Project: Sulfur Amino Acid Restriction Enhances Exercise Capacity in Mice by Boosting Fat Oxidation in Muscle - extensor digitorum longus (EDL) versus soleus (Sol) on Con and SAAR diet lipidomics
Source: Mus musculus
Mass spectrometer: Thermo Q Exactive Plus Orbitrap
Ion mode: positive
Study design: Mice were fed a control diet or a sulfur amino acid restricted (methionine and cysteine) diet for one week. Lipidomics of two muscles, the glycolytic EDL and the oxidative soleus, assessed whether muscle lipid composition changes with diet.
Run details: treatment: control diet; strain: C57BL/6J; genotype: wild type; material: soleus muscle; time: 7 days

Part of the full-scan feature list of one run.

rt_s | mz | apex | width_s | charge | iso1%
1190 | 822.005 | 5.5e5 | 8 | - | -
1190 | 936.821 | 5.3e5 | 6 | - | -
1193 | 831.742 | 9.1e5 | 7 | 1 | 60
1193 | 850.553 | 7.7e5 | 7 | - | -
1193 | 532.410 | 5.1e5 | 8 | - | -
1193 | 805.725 | 3.1e5 | 8 | - | -
1193 | 780.753 | 2.7e5 | 11 | - | -
1195 | 847.979 | 1.6e6 | 13 | 1 | 60
1195 | 920.826 | 1.4e6 | 8 | 1 | 49
1195 | 849.569 | 1.2e6 | 7 | 1 | 74
1195 | 891.818 | 9.4e5 | 8 | - | -
1195 | 962.836 | 7.7e5 | 10 | 1 | 80
1195 | 975.816 | 7.5e5 | 21 | - | -
1195 | 928.812 | 5.9e5 | 6 | - | -
1195 | 553.509 | 3.4e5 | 6 | - | -
1195 | 849.048 | 3.3e5 | 8 | - | -
1196 | 853.722 | 1.7e6 | 10 | 1 | 62
1196 | 849.555 | 1.6e6 | 10 | 1 | 53
1196 | 936.799 | 6.7e5 | 13 | - | -
1196 | 994.878 | 3.8e5 | 14 | - | -
1196 | 976.852 | 3.3e5 | 7 | - | -
1197 | 810.753 | 2.0e6 | 11 | 1 | 54
1199 | 313.273 | 5.4e5 | 21 | - | -
1199 | 792.605 | 2.9e5 | 25 | - | -
1199 | 974.866 | 2.6e5 | 13 | - | -
1200 | 939.811 | 2.3e6 | 13 | 1 | 65
1200 | 879.738 | 1.9e6 | 14 | 1 | 59
1200 | 875.616 | 1.7e6 | 14 | 1 | 65
1200 | 946.841 | 1.2e6 | 11 | 1 | 86
1200 | 873.971 | 9.4e5 | 13 | - | -
1200 | 988.852 | 6.0e5 | 14 | 1 | 73
1200 | 666.599 | 3.7e5 | 14 | - | -
1200 | 487.392 | 2.8e5 | 14 | - | -
1200 | 874.488 | 2.7e5 | 10 | - | -
1200 | 737.544 | 2.6e5 | 11 | - | -
1202 | 873.959 | 1.6e6 | 15 | - | -
1202 | 778.589 | 1.4e6 | 52 | 1 | 65
1202 | 857.758 | 1.3e6 | 13 | 1 | 74
1202 | 579.524 | 3.8e5 | 15 | - | -
1202 | 875.080 | 3.6e5 | 7 | - | -
1203 | 948.874 | 5.9e5 | 8 | - | -
1203 | 954.830 | 4.2e5 | 11 | - | -
1204 | 879.798 | 8.5e5 | 11 | - | -
1204 | 962.889 | 3.8e5 | 7 | - | -
1206 | 684.659 | 2.5e5 | 4 | - | -
1207 | 899.929 | 1.3e6 | 13 | - | -
1207 | 763.670 | 3.7e5 | 6 | - | -
1207 | 563.502 | 2.5e5 | 7 | - | -
1209 | 905.755 | 1.6e6 | 11 | 1 | 75
1209 | 965.827 | 1.5e6 | 11 | 1 | 84
1209 | 899.943 | 1.5e6 | 13 | - | -
1209 | 972.856 | 1.1e6 | 21 | 1 | 70
1209 | 974.815 | 9.2e5 | 21 | - | -
1209 | 870.757 | 2.9e5 | 14 | - | -
1209 | 703.652 | 2.6e5 | 13 | - | -
1209 | 785.731 | 2.5e5 | 7 | - | -
1210 | 883.773 | 1.7e6 | 10 | 1 | 50
1210 | 902.670 | 8.9e5 | 10 | 1 | 42
1210 | 599.502 | 4.9e5 | 6 | - | -
1210 | 900.494 | 3.7e5 | 8 | - | -
1210 | 566.622 | 3.1e5 | 7 | - | -
1210 | 776.714 | 2.9e5 | 14 | - | -
1210 | 805.749 | 2.8e5 | 24 | - | -
1210 | 800.760 | 2.8e5 | 10 | - | -
1210 | 549.596 | 2.8e5 | 6 | - | -
1210 | 724.604 | 2.7e5 | 7 | - | -
1211 | 996.895 | 9.9e5 | 10 | 1 | 71
1211 | 938.817 | 8.7e5 | 10 | - | -
1211 | 589.518 | 5.0e5 | 8 | - | -
1211 | 825.527 | 4.6e5 | 7 | - | -
1211 | 821.742 | 4.4e5 | 18 | - | -
1211 | 669.332 | 4.2e5 | 10 | - | -
1211 | 725.395 | 3.5e5 | 7 | - | -
1211 | 784.776 | 3.3e5 | 21 | - | -
1211 | 845.743 | 2.8e5 | 17 | - | -
1211 | 770.713 | 2.8e5 | 14 | - | -
1213 | 976.830 | 1.7e6 | 11 | 1 | 88
1213 | 866.815 | 7.3e5 | 6 | 1 | 62
1213 | 961.859 | 5.0e5 | 6 | - | -
1214 | 892.832 | 1.9e6 | 7 | - | -
1214 | 922.842 | 1.5e6 | 7 | 1 | 54
1214 | 851.576 | 1.5e6 | 11 | 1 | 61
1214 | 964.850 | 8.7e5 | 8 | 1 | 46
1214 | 870.751 | 5.7e5 | 7 | - | -
1214 | 832.774 | 4.3e5 | 7 | - | -
1216 | 849.990 | 1.5e6 | 10 | - | -
1216 | 855.738 | 1.4e6 | 10 | 1 | 68
1216 | 833.758 | 9.2e5 | 11 | 1 | 57
1216 | 666.599 | 4.7e5 | 15 | - | -
1217 | 549.487 | 5.6e5 | 11 | - | -
1217 | 667.660 | 4.0e5 | 21 | - | -
1218 | 881.753 | 1.8e6 | 13 | 1 | 58
1218 | 984.874 | 8.6e5 | 10 | - | -
1220 | 941.827 | 2.1e6 | 17 | 1 | 63
1220 | 948.858 | 1.4e6 | 17 | 1 | 69
1220 | 859.774 | 1.2e6 | 10 | - | -
1220 | 877.621 | 1.1e6 | 18 | - | -
1220 | 834.599 | 4.9e5 | 29 | - | -
1220 | 986.871 | 4.0e5 | 7 | - | -
1220 | 877.096 | 3.0e5 | 13 | - | -
